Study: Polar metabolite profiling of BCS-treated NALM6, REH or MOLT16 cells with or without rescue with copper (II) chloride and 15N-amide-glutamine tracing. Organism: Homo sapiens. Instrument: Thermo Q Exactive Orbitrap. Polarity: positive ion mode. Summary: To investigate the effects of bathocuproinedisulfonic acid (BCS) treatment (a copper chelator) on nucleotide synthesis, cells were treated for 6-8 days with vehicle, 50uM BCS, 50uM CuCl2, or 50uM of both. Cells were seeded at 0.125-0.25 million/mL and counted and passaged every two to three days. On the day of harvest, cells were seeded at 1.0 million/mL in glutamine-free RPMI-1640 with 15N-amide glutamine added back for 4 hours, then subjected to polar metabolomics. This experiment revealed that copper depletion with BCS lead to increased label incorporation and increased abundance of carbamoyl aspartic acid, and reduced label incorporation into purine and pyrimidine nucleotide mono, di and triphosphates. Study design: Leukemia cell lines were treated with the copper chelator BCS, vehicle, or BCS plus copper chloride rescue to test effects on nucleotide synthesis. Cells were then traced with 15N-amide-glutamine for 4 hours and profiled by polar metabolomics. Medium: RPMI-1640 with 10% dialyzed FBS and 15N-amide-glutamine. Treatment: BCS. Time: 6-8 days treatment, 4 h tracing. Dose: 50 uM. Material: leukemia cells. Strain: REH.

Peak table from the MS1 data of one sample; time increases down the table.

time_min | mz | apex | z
2.70 | 373.062 | 2.1e5 | -
2.70 | 261.047 | 1.8e5 | -
2.70 | 191.093 | 1.5e5 | -
2.70 | 253.082 | 1.4e5 | -
2.70 | 232.119 | 1.3e5 | -
2.72 | 251.102 | 8.9e5 | -
2.72 | 138.092 | 2.8e5 | -
2.72 | 119.060 | 2.7e5 | -
2.72 | 267.097 | 2.5e5 | -
2.72 | 461.010 | 2.0e5 | -
2.72 | 167.139 | 2.0e5 | -
2.72 | 236.103 | 1.2e5 | -
2.75 | 188.056 | 8.0e5 | -
2.75 | 221.056 | 3.1e5 | -
2.77 | 283.091 | 3.4e5 | -
2.77 | 298.095 | 2.2e5 | -
2.77 | 189.114 | 1.6e5 | -
2.77 | 164.067 | 1.2e5 | -
2.80 | 388.056 | 3.8e5 | -
2.80 | 523.079 | 3.2e5 | -
2.80 | 130.087 | 3.2e5 | -
2.80 | 182.093 | 2.9e5 | -
2.80 | 151.050 | 2.2e5 | -
2.80 | 280.100 | 2.1e5 | -
2.80 | 173.201 | 1.9e5 | -
2.80 | 310.110 | 1.6e5 | -
2.80 | 208.155 | 1.5e5 | -
2.80 | 264.107 | 1.3e5 | -
2.80 | 338.341 | 1.2e5 | -
2.82 | 206.066 | 2.5e5 | -
2.82 | 322.102 | 2.4e5 | -
2.85 | 225.087 | 6.3e5 | -
2.85 | 278.113 | 3.2e5 | -
2.85 | 337.102 | 2.6e5 | -
2.85 | 268.128 | 2.3e5 | -
2.85 | 864.640 | 1.6e5 | -
2.85 | 96.044 | 1.4e5 | -
2.87 | 269.076 | 2.8e5 | -
2.87 | 506.086 | 1.7e5 | -
2.87 | 213.160 | 1.3e5 | -
2.90 | 323.032 | 5.7e5 | -
2.90 | 118.050 | 2.7e5 | -
2.90 | 228.070 | 1.6e5 | -
2.92 | 358.069 | 2.9e5 | -
2.92 | 128.052 | 2.7e5 | -
2.92 | 127.050 | 2.3e5 | -
2.92 | 134.081 | 2.2e5 | -
2.92 | 175.098 | 1.8e5 | -
2.92 | 227.103 | 1.8e5 | -
2.92 | 157.097 | 1.5e5 | -
2.95 | 111.055 | 6.7e5 | -
2.95 | 278.074 | 2.3e5 | -
2.95 | 194.045 | 2.3e5 | -
2.95 | 75.055 | 2.1e5 | -
2.95 | 224.103 | 1.8e5 | -
2.95 | 171.088 | 1.8e5 | -
2.95 | 233.092 | 1.3e5 | -
2.95 | 179.129 | 1.2e5 | -
2.97 | 363.025 | 5.5e5 | -
2.97 | 162.103 | 3.2e5 | -
2.97 | 211.072 | 2.9e5 | -
2.97 | 355.062 | 2.2e5 | -
2.97 | 168.078 | 1.9e5 | -
2.97 | 296.123 | 1.9e5 | -
2.97 | 207.124 | 1.6e5 | -
2.97 | 425.074 | 1.5e5 | -
2.97 | 332.330 | 1.3e5 | -
2.97 | 209.092 | 1.1e5 | -
3.00 | 271.092 | 8.4e5 | -
3.00 | 555.109 | 4.3e5 | -
3.00 | 102.066 | 3.2e5 | -
3.00 | 524.098 | 3.0e5 | -
3.00 | 299.086 | 2.7e5 | -
3.00 | 109.076 | 2.3e5 | -
3.00 | 206.140 | 1.7e5 | -
3.00 | 378.998 | 1.7e5 | -
3.00 | 171.124 | 1.7e5 | -
3.00 | 141.085 | 1.4e5 | -
3.00 | 90.055 | 1.4e5 | -
3.00 | 213.059 | 1.3e5 | -
3.00 | 146.093 | 1.2e5 | -
3.00 | 131.061 | 1.1e5 | -
3.02 | 327.117 | 2.7e5 | -
3.02 | 239.079 | 2.1e5 | -
3.02 | 166.105 | 2.0e5 | -
3.02 | 371.107 | 1.9e5 | -
3.02 | 199.072 | 1.6e5 | -
3.02 | 228.098 | 1.5e5 | -
3.04 | 304.299 | 4.1e5 | -
3.04 | 576.088 | 2.4e5 | -
3.07 | 341.116 | 1.8e5 | -
3.07 | 289.102 | 1.5e5 | -
3.07 | 324.064 | 1.4e5 | -
3.07 | 280.128 | 1.1e5 | -
3.09 | 141.066 | 8.0e5 | -
3.09 | 156.066 | 3.9e5 | -
3.09 | 396.084 | 3.8e5 | -
3.09 | 297.107 | 3.8e5 | -
3.09 | 114.055 | 3.3e5 | -
3.09 | 212.103 | 2.3e5 | -
3.09 | 84.509 | 2.3e5 | -
3.09 | 185.045 | 2.2e5 | -
3.09 | 170.118 | 1.9e5 | -
3.09 | 232.108 | 1.4e5 | -
3.09 | 310.110 | 1.3e5 | -
3.12 | 186.076 | 6.2e5 | -
3.12 | 547.061 | 2.8e5 | -
3.12 | 166.091 | 2.6e5 | -
3.12 | 194.140 | 2.3e5 | -
3.12 | 204.124 | 2.3e5 | -
3.12 | 101.035 | 1.9e5 | -
3.12 | 180.125 | 1.9e5 | -
3.12 | 240.080 | 1.4e5 | -
3.12 | 168.012 | 1.0e5 | -
3.14 | 124.051 | 3.6e5 | -
3.14 | 132.066 | 2.3e5 | -
3.14 | 216.087 | 1.8e5 | -
3.14 | 239.102 | 1.5e5 | -
3.14 | 158.081 | 1.2e5 | -
3.14 | 163.133 | 1.1e5 | -
3.17 | 99.092 | 2.9e5 | -
3.17 | 196.108 | 2.8e5 | -
3.17 | 113.107 | 2.3e5 | -
3.17 | 145.097 | 2.2e5 | -
3.17 | 116.082 | 2.0e5 | -
3.17 | 140.071 | 1.9e5 | -
3.17 | 100.087 | 1.8e5 | -
3.17 | 130.061 | 1.7e5 | -
3.17 | 169.145 | 1.7e5 | -
3.17 | 171.088 | 1.7e5 | -
3.17 | 224.114 | 1.7e5 | -
3.17 | 211.119 | 1.4e5 | -
3.17 | 254.113 | 1.4e5 | -
3.17 | 172.108 | 1.3e5 | -
3.17 | 210.088 | 1.1e5 | -
3.19 | 266.113 | 2.7e5 | -
3.19 | 195.088 | 2.2e5 | -
3.19 | 184.108 | 2.1e5 | -
3.19 | 175.098 | 2.1e5 | -
3.19 | 194.093 | 1.9e5 | -
3.19 | 166.109 | 1.8e5 | -
3.19 | 134.071 | 1.8e5 | -
3.19 | 135.067 | 1.7e5 | -
3.19 | 209.103 | 1.6e5 | -
3.19 | 123.041 | 1.6e5 | -
3.19 | 123.100 | 1.4e5 | -
3.19 | 418.069 | 1.4e5 | -
3.19 | 218.103 | 1.3e5 | -
3.19 | 139.062 | 1.2e5 | -
3.19 | 229.082 | 1.0e5 | -
3.22 | 253.081 | 1.7e5 | -
3.22 | 311.086 | 1.6e5 | -
3.22 | 164.067 | 1.1e5 | -
3.22 | 182.104 | 9.4e4 | -
3.24 | 126.055 | 5.0e5 | -
3.24 | 303.070 | 1.5e5 | -
3.24 | 257.113 | 1.5e5 | -
3.24 | 233.085 | 1.3e5 | -
3.24 | 414.113 | 1.1e5 | -
3.27 | 185.082 | 2.4e5 | -
3.29 | 167.095 | 2.2e5 | -
3.29 | 184.085 | 1.6e5 | -
3.29 | 770.595 | 1.1e5 | -
3.32 | 626.010 | 2.2e5 | -
3.32 | 147.077 | 1.3e5 | -
3.32 | 102.128 | 1.2e5 | -
3.34 | 207.074 | 6.2e5 | -
3.34 | 139.087 | 4.7e5 | -
3.34 | 142.050 | 4.6e5 | -
3.34 | 329.097 | 3.7e5 | -
3.34 | 121.040 | 2.4e5 | -
3.34 | 243.112 | 2.3e5 | -
3.34 | 169.061 | 2.0e5 | -
3.34 | 316.065 | 1.8e5 | -
3.34 | 443.092 | 1.8e5 | -
3.36 | 482.905 | 5.7e5 | -
3.36 | 193.078 | 3.2e5 | -
3.36 | 100.039 | 1.9e5 | -
3.36 | 289.065 | 1.8e5 | -
3.36 | 211.089 | 1.8e5 | -
3.36 | 222.098 | 1.7e5 | -
3.36 | 277.218 | 1.4e5 | -
3.36 | 244.081 | 1.2e5 | -
3.39 | 124.091 | 5.3e5 | -
3.39 | 124.082 | 4.6e5 | -
3.39 | 186.090 | 3.7e5 | -
3.39 | 411.096 | 2.0e5 | -
3.39 | 239.175 | 1.1e5 | -
3.39 | 169.072 | 9.2e4 | -
3.41 | 479.945 | 7.9e5 | -
3.41 | 165.066 | 6.0e5 | -
3.41 | 200.103 | 2.2e5 | -
3.41 | 254.077 | 1.6e5 | -
3.41 | 287.123 | 1.5e5 | -
3.41 | 285.107 | 1.4e5 | -
3.41 | 120.056 | 1.0e5 | -
3.44 | 595.044 | 4.3e5 | -
3.44 | 910.847 | 4.0e5 | 1
3.44 | 185.086 | 3.1e5 | -
3.44 | 144.066 | 2.8e5 | -
